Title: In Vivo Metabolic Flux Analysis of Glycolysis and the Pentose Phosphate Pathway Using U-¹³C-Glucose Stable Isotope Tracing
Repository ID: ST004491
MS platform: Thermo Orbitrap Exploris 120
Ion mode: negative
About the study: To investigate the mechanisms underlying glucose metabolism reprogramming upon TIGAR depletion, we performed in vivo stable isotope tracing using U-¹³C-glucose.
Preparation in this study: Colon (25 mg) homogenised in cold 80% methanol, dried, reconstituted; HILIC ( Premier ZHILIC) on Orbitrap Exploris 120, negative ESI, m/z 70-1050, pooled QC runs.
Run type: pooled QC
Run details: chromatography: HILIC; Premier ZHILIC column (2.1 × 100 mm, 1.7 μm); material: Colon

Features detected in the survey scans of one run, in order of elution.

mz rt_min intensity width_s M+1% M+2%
112.0122 5.31 6.2e4 6 - -
82.0172 5.31 4.1e4 4 - -
129.0323 5.32 3.3e5 2 - -
104.0128 5.32 2.8e5 7 - -
149.0532 5.32 2.0e5 2 - -
103.0531 5.32 1.7e5 2 - -
100.0404 5.32 1.5e5 2 - -
107.0124 5.32 8.0e4 7 - -
122.0233 5.32 7.6e4 7 - -
82.0298 5.32 6.9e4 3 - -
123.0187 5.33 1.5e5 9 - -
79.0174 5.33 1.2e5 3 - -
82.0284 5.33 9.8e4 8 - -
94.9806 5.33 7.0e4 16 - -
133.0392 5.33 6.4e4 7 - -
95.0363 5.33 4.2e4 7 - -
134.0176 5.33 1.3e5 10 - -
98.0247 5.33 8.7e4 5 - -
126.0308 5.33 8.0e4 17 - -
100.9880 5.33 7.0e4 5 - -
113.0550 5.33 4.9e4 22 - -
123.0311 5.33 4.0e4 4 - -
136.0264 5.34 1.8e5 7 - -
112.9992 5.34 1.5e5 8 - -
108.0315 5.34 1.5e5 4 - -
106.0285 5.34 1.2e5 8 - -
118.0159 5.35 3.3e5 5 - -
125.9653 5.35 3.0e5 2 - -
112.0152 5.35 2.2e5 8 - -
109.0155 5.35 2.1e5 5 - -
134.0107 5.35 1.4e5 9 - -
147.0187 5.35 1.4e5 8 - -
159.0297 5.35 1.2e5 2 - -
79.0175 5.35 1.2e5 5 - -
145.0395 5.35 5.6e4 5 - -
134.0233 5.35 5.0e4 5 - -
144.0316 5.35 2.1e5 9 - -
85.0043 5.35 2.0e5 19 - -
72.0091 5.35 1.8e5 4 - -
92.0128 5.35 1.8e5 8 - -
130.0873 5.35 1.6e5 8 - -
94.0240 5.35 7.6e4 8 - -
94.0047 5.35 6.7e4 2 - -
158.9390 5.36 2.2e5 24 - -
134.8946 5.36 2.2e5 2 - -
73.0295 5.36 1.7e5 9 - -
107.0237 5.36 1.0e5 9 - -
113.0245 5.36 9.6e4 4 - -
89.0374 5.36 7.6e4 3 - -
156.0191 5.36 4.2e4 2 - -
136.0154 5.36 4.1e4 2 - -
159.0424 5.36 3.4e4 4 - -
133.0270 5.37 2.6e5 4 - -
105.0193 5.37 1.4e5 5 - -
70.0298 5.37 6.7e4 4 - -
137.9867 5.37 5.0e4 7 - -
123.9497 5.37 4.7e4 3 - -
150.0183 5.37 3.0e4 4 - -
84.9387 5.38 2.9e5 3 - -
99.9258 5.38 2.9e5 4 - -
98.9490 5.38 1.8e5 9 - -
101.9337 5.38 1.5e5 4 - -
116.9210 5.38 1.3e5 3 - -
126.9655 5.38 9.2e4 4 - -
92.0254 5.38 9.1e4 10 - -
72.9931 5.38 8.0e4 8 - -
98.9392 5.38 7.6e4 3 - -
82.9541 5.38 4.9e4 7 - -
80.9652 5.38 4.8e4 4 - -
135.0184 5.38 3.8e4 5 - -
102.9319 5.38 3.6e4 3 - -
143.9759 5.38 3.2e4 3 - -
120.0371 5.38 2.8e4 5 - -
85.9388 5.38 2.7e4 3 - -
83.0138 5.38 1.5e5 5 - -
123.9709 5.38 3.7e4 2 - -
117.9190 5.38 3.4e4 3 - -
73.0295 5.39 1.7e5 2 - -
126.9050 5.40 1.1e5 6 - -
112.9856 5.40 1.0e5 5 - -
148.0332 5.40 5.2e4 5 - -
135.8947 5.40 6.3e4 6 - -
154.0121 5.40 5.7e4 4 - -
118.9269 5.40 5.0e4 2 - -
84.9907 5.41 2.8e5 3 - -
136.8916 5.41 1.6e5 4 - -
85.0295 5.41 1.5e5 4 - -
98.0248 5.41 7.5e4 3 7 48
132.9000 5.41 2.7e4 5 - -
157.1234 5.41 2.6e4 22 - -
130.0873 5.42 1.5e5 12 9 -
126.0032 5.42 4.1e4 3 - -
104.0128 5.42 1.6e5 2 - -
79.9573 5.42 5.8e4 3 - -
144.0665 5.44 7.7e4 2 9 -
103.0400 5.44 6.8e4 24 - -
126.9050 5.45 1.0e5 6 - -
101.0244 5.45 7.4e4 3 - -
98.9490 5.45 1.5e5 3 - -
100.9336 5.45 1.1e5 3 - -
112.9856 5.45 9.0e4 5 - -
87.0088 5.46 1.8e5 3 - -
145.0506 5.46 9.9e4 3 14 -
70.0298 5.46 4.6e4 1 - -
136.8916 5.47 1.6e5 3 - -
94.9806 5.47 5.6e4 3 - -
142.0202 5.47 3.0e4 12 - -
101.0608 5.48 8.3e4 52 - -
112.0404 5.48 2.2e5 3 6 -
145.0506 5.48 1.5e5 2 9 -
70.0298 5.48 1.2e5 2 4 -
156.0302 5.48 7.8e4 3 7 -
72.0091 5.48 7.7e4 2 - -
96.9931 5.48 6.6e4 3 - -
83.0502 5.48 3.2e4 5 - -
84.9906 5.49 1.8e5 6 - -
116.0717 5.50 1.1e5 13 - -
142.0509 5.50 5.5e4 2 7 -
117.9287 5.51 3.0e5 2 8 -
87.0087 5.51 2.0e5 2 - -
102.0560 5.51 1.3e5 4 - -
114.0197 5.51 1.2e5 2 - -
110.9853 5.51 6.8e4 3 - -
102.0274 5.51 2.9e4 2 - -
93.0458 5.51 2.8e4 5 - -
147.0298 5.52 3.3e5 4 - -
114.9341 5.52 1.5e5 3 - -
135.8947 5.52 7.3e4 4 7 37
143.9157 5.52 3.8e4 9 - -
132.9002 5.52 3.6e4 5 - -
136.8916 5.52 2.1e5 4 - -
87.0088 5.52 1.9e5 3 - -
115.9207 5.53 1.2e5 3 - -
96.0203 5.54 2.1e5 4 - -
96.9696 5.54 1.6e5 5 - -
96.9599 5.54 6.8e4 3 - -
103.0033 5.54 3.4e4 2 - -
98.0248 5.54 5.0e4 3 - -
96.9601 5.56 2.1e5 3 - -
111.0200 5.56 1.1e5 10 - -
100.9880 5.56 2.6e4 3 - -
121.0155 5.57 2.9e5 5 7 -
118.0159 5.57 2.8e5 11 - -
145.0267 5.57 2.5e5 3 6 -
109.0156 5.57 2.1e5 4 - -
136.0265 5.57 1.2e5 5 - -
92.0128 5.57 1.2e5 3 - -
108.0315 5.57 9.6e4 9 - -
92.0254 5.57 7.2e4 10 - -
122.0347 5.57 5.4e4 7 - -
138.9706 5.57 3.2e4 4 - -
123.0313 5.57 2.8e4 5 - -
84.9906 5.58 2.6e5 6 - -
135.0298 5.58 2.2e5 4 - -
75.0087 5.58 1.4e5 3 - -
112.9993 5.58 1.2e5 4 - -
105.0193 5.58 5.8e4 2 - -
145.0392 5.58 4.0e4 8 - -
125.0104 5.58 3.0e4 2 - -
135.9709 5.58 2.8e4 22 - -
104.0128 5.59 1.9e5 5 - -
131.0349 5.59 1.8e5 1 - -
152.0023 5.59 1.3e5 3 - -
154.0174 5.59 5.3e4 2 - -
87.0451 5.59 2.4e5 2 - -
79.9573 5.59 1.3e5 2 11 5
103.0037 5.60 2.7e5 5 - -
117.9287 5.60 1.4e5 2 - -
98.0248 5.60 5.6e4 5 - -
113.0244 5.60 4.5e4 3 - -
118.9268 5.61 4.5e4 2 - -
74.0247 5.61 1.7e5 6 3 -
85.0043 5.61 1.5e5 6 - -
87.0087 5.61 1.5e5 3 - -
112.0405 5.61 3.8e4 3 - -
156.0301 5.61 3.7e4 2 - -
134.0472 5.62 3.2e5 4 - -
136.0332 5.62 3.1e5 1 - -
128.0353 5.62 1.4e5 8 - -
103.0400 5.63 3.0e5 3 7 -
118.9269 5.63 6.0e4 2 - -
100.9336 5.63 5.9e4 5 - -
115.9206 5.63 4.3e4 3 - -
96.0203 5.63 2.6e5 2 - -
112.9856 5.63 8.7e4 4 - -
156.9908 5.63 3.9e4 24 - -
146.0458 5.64 1.9e5 6 - -
145.0267 5.64 1.7e5 6 - -
117.9287 5.65 2.4e5 3 8 -
136.8916 5.65 2.0e5 5 - -
109.0156 5.65 1.3e5 5 - -
99.9257 5.65 8.1e4 6 - -
138.9800 5.65 3.6e4 3 - -
132.9002 5.65 3.5e4 5 - -
76.9700 5.65 2.7e4 23 - -
85.0043 5.66 1.5e5 4 - -
114.9341 5.66 1.1e5 6 - -
135.8947 5.66 7.3e4 5 - -
116.0354 5.66 3.3e4 4 - -
143.9155 5.66 3.1e4 6 - -
88.9880 5.68 3.8e4 8 - -
76.0121 5.68 3.4e4 6 - -
111.0088 5.68 2.5e5 4 - -
101.0244 5.68 1.2e5 3 - -
73.0295 5.69 2.3e5 7 - -
96.0203 5.69 2.2e5 2 - -
134.0176 5.69 1.0e5 8 - -
136.9913 5.69 3.0e4 3 - -
137.9866 5.71 4.3e4 14 - -
80.9651 5.71 1.2e5 2 - -
105.0193 5.72 2.1e5 3 - -
72.9930 5.72 1.8e5 2 - -
98.9558 5.72 5.8e4 7 - -
158.9254 5.73 2.9e5 3 - -
147.0187 5.74 1.3e5 15 - -
107.0237 5.74 9.7e4 15 - -
103.0176 5.74 7.1e4 8 - -
154.0275 5.74 3.8e4 5 - -
83.0125 5.74 3.6e4 6 - -
144.0315 5.75 2.5e5 15 - -
74.0247 5.75 2.0e5 9 - -
134.0109 5.75 1.8e5 15 - -
126.0308 5.75 7.4e4 49 - -
145.0392 5.75 6.1e4 16 - -
157.0393 5.75 5.6e4 12 - -
111.0312 5.75 5.0e4 13 - -
143.0361 5.75 4.4e4 4 - -
94.0047 5.75 4.3e4 10 - -
146.9873 5.75 3.8e4 10 - -
117.0208 5.75 3.1e5 11 - -
146.0346 5.75 2.9e5 16 - -
104.0128 5.75 2.8e5 10 - -
109.0156 5.75 2.6e5 11 - -
92.0128 5.75 1.8e5 15 - -
108.0315 5.75 1.5e5 11 - -
82.0284 5.75 1.3e5 14 - -
106.0285 5.75 1.1e5 15 - -
95.0363 5.75 5.0e4 5 - -
130.0284 5.75 3.7e4 5 - -
147.0425 5.75 3.5e4 16 - -
82.0172 5.75 3.1e4 14 - -
124.0152 5.75 2.8e4 4 - -
119.0237 5.76 2.8e5 14 - -
96.9746 5.76 2.1e5 4 - -
136.0264 5.76 1.9e5 6 - -
112.0152 5.76 1.8e5 12 - -
107.0125 5.76 6.2e4 14 - -
148.0502 5.76 4.7e4 6 - -
94.0177 5.76 3.6e4 6 - -
150.0181 5.76 3.3e4 9 - -
107.0363 5.76 3.3e4 7 - -
158.0347 5.76 3.2e4 5 - -
94.0158 5.76 3.1e4 13 - -
149.0232 5.76 2.8e4 6 - -
112.9993 5.77 1.7e5 15 - -
123.0186 5.77 1.3e5 14 - -
92.0254 5.77 9.9e4 25 - -
90.0097 5.77 9.5e4 14 - -
131.0237 5.77 7.4e4 6 - -
122.0232 5.77 6.3e4 11 - -
136.0456 5.77 3.2e4 6 - -
127.0148 5.78 2.6e4 42 - -
133.0231 5.78 1.9e5 6 - -
133.0271 5.78 1.0e5 4 - -
137.9866 5.78 4.4e4 5 - -
159.0423 5.78 3.7e4 15 - -
115.0085 5.79 1.0e5 10 - -
119.0365 5.79 7.5e4 15 - -
123.0311 5.79 3.6e4 14 - -
156.0190 5.79 3.6e4 12 - -
136.0151 5.79 3.5e4 16 - -
120.9810 5.80 5.4e4 2 - -
100.9880 5.80 3.0e4 9 - -
110.0360 5.80 3.5e4 28 - -
98.9490 5.81 1.7e5 16 - -
134.8943 5.81 1.3e5 2 - -
134.0232 5.81 4.7e4 16 - -
133.0334 5.81 2.9e4 4 - -
149.9867 5.82 5.6e4 2 - -
135.9708 5.82 2.9e4 12 - -
98.9652 5.82 2.7e4 2 - -
88.9880 5.83 2.8e4 6 - -
105.0193 5.84 2.7e5 2 - -
116.9829 5.84 1.1e5 5 - -
89.0258 5.84 3.3e4 3 - -
149.0091 5.85 1.2e5 3 - -
98.0248 5.85 6.0e4 17 - -
154.9655 5.86 3.3e5 3 - -
105.0193 5.86 2.7e5 4 - -
142.0160 5.86 1.6e5 3 - -
136.0264 5.86 1.4e5 8 - -
141.0089 5.86 5.0e4 2 - -
133.1190 5.86 2.8e4 5 - -
138.9706 5.86 2.2e5 2 - -
115.0091 5.86 8.0e4 7 - -
115.0110 5.86 3.8e4 5 - -
93.0458 5.86 2.6e4 24 - -
133.0391 5.87 5.3e4 12 - -
73.0181 5.87 3.6e4 3 - -
138.0195 5.87 2.8e4 19 - -
121.0156 5.88 3.3e5 5 - -
117.9286 5.89 7.5e4 5 - -
124.0073 5.89 1.3e5 3 - -
112.9856 5.89 8.8e4 15 - -
96.0203 5.90 3.0e5 5 - -
73.0295 5.90 1.8e5 2 - -
156.9909 5.90 3.1e4 21 - -
118.9183 5.90 2.9e4 13 - -
104.0128 5.91 1.5e5 2 - -
79.9573 5.91 7.1e4 3 - -
118.0159 5.91 2.3e5 13 - -
117.9286 5.91 1.2e5 2 - -
100.9336 5.91 7.8e4 9 - -
115.9207 5.91 5.5e4 11 - -
126.9493 5.91 4.2e4 13 - -
109.0156 5.92 1.6e5 7 - -
116.0717 5.92 9.4e4 6 - -
114.9341 5.92 5.8e4 6 - -
135.8947 5.92 3.8e4 7 - -
73.0295 5.93 1.9e5 2 - -
120.0205 5.93 8.2e4 23 - -
74.0247 5.95 1.8e5 10 3 -
98.9490 5.95 1.5e5 3 - -
73.0295 5.96 1.6e5 3 - -
150.9801 5.96 2.5e4 2 - -
96.9602 5.97 2.0e5 2 - -
130.0227 5.97 9.0e4 1 - -
117.9286 5.98 1.3e5 5 - -
96.0203 5.99 2.9e5 2 - -
112.9856 5.99 9.1e4 3 - -
108.0315 6.00 8.9e4 6 - -
132.0303 6.00 3.3e5 5 - -
140.0118 6.01 2.4e5 4 - -
145.0267 6.01 2.1e5 5 7 -
109.0156 6.01 1.6e5 7 - -
136.0264 6.01 1.2e5 12 - -
121.0156 6.02 2.8e5 13 - -
144.0315 6.02 1.5e5 13 - -
99.0087 6.02 5.3e4 6 - -
154.0621 6.03 7.2e4 4 - -
146.0458 6.03 1.8e5 5 8 -
122.9852 6.03 1.4e5 5 - -
83.0138 6.03 4.1e4 6 - -
83.0250 6.03 2.8e4 21 - -
117.9286 6.05 1.8e5 6 - -
118.9269 6.05 4.4e4 8 - -
87.0088 6.05 2.6e5 2 - -
112.9856 6.05 8.8e4 4 - -
133.0543 6.06 3.2e4 2 - -
96.0203 6.07 3.3e5 8 10 -
133.0212 6.07 1.8e5 4 - -
100.9880 6.07 3.4e4 9 - -
105.0193 6.07 9.0e4 1 - -
122.0345 6.07 5.0e4 6 - -
116.9829 6.07 4.9e4 2 - -
97.9594 6.08 2.2e5 1 - -
117.0208 6.08 1.9e5 16 - -
85.0043 6.08 1.3e5 3 - -
112.9856 6.08 7.7e4 4 - -
134.0108 6.09 9.6e4 9 - -
82.0290 6.09 5.4e4 2 - -
133.0391 6.09 3.3e4 10 - -
80.0016 6.09 3.1e5 7 - -
145.0268 6.09 1.9e5 6 - -
79.9573 6.09 1.9e5 2 - -
106.0285 6.09 6.8e4 12 - -
90.0097 6.09 6.3e4 15 - -
103.0175 6.09 3.8e4 11 - -
143.9156 6.09 3.0e4 7 - -
88.0404 6.10 2.8e5 27 - -
130.0873 6.10 1.3e5 22 - -
136.8916 6.10 1.2e5 5 - -
134.8946 6.11 3.3e5 5 - -
98.9490 6.11 2.0e5 4 - -
108.0315 6.11 9.7e4 11 - -
100.9461 6.11 7.0e4 5 - -
100.9336 6.11 3.8e4 4 - -
135.0423 6.12 2.8e5 6 - -
117.9286 6.12 1.4e5 5 - -
102.0560 6.12 1.1e5 2 - -
137.9866 6.12 2.9e4 16 - -
135.0298 6.14 3.3e5 3 6 -
102.0560 6.14 2.2e5 2 4 -
84.9906 6.14 2.0e5 1 - -
74.0247 6.14 1.3e5 3 - -
100.9880 6.14 7.7e4 6 - -
118.9986 6.14 2.8e4 5 - -
72.9931 6.15 2.1e5 3 3 -
129.0193 6.15 2.1e5 4 7 -
104.0128 6.15 1.4e5 10 - -
109.0156 6.15 1.4e5 7 - -
132.0302 6.15 1.1e5 3 15 -
99.9257 6.15 9.1e4 4 - -
99.0087 6.15 5.2e4 5 - -
87.0087 6.16 3.1e5 4 4 -
96.0203 6.16 2.8e5 3 - -
121.0156 6.16 2.2e5 7 - -
83.0138 6.16 5.6e4 4 - -
122.0345 6.16 4.5e4 4 - -
84.9906 6.17 1.9e5 6 - -
